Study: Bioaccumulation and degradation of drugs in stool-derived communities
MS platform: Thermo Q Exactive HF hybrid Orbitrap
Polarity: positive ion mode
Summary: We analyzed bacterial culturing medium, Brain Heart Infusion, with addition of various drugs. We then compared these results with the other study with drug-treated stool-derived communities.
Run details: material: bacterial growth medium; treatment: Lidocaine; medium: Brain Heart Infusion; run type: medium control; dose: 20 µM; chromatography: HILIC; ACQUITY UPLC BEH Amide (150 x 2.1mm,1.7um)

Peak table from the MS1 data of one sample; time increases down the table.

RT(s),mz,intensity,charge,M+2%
138,364.970,5.8e5,-,-
139,131.118,4.0e6,-,-
139,409.921,3.9e6,-,-
139,206.886,3.2e6,-,-
139,124.923,2.4e6,-,-
139,399.260,1.8e6,-,-
139,437.216,1.7e6,-,-
139,114.092,1.6e6,-,-
139,302.150,1.4e6,-,-
139,331.117,1.4e6,-,-
139,117.102,1.4e6,-,-
139,509.157,6.7e5,-,-
139,208.884,6.6e5,-,-
139,433.245,2.1e6,-,-
139,465.175,1.8e6,-,-
139,471.201,1.4e6,-,-
139,488.096,1.2e6,-,-
139,292.845,1.2e6,-,-
139,495.010,1.2e6,-,-
139,602.366,1.0e6,-,-
139,377.064,3.8e6,-,-
139,132.528,2.2e6,-,-
139,459.898,1.7e6,-,-
139,293.973,1.5e6,-,-
139,377.934,1.4e6,-,-
139,543.859,1.1e6,-,-
139,132.531,8.7e5,-,-
139,256.052,4.7e5,-,-
140,173.129,3.1e6,-,-
140,131.678,2.2e6,-,-
140,427.219,1.5e6,-,-
140,301.095,1.3e6,-,-
140,403.149,9.4e5,-,-
140,171.149,7.9e5,-,-
140,587.318,5.9e5,-,-
140,75.032,5.8e5,-,-
140,86.321,5.1e5,-,-
140,265.112,3.8e6,1,-
140,209.128,3.4e6,-,-
140,242.161,2.0e6,-,-
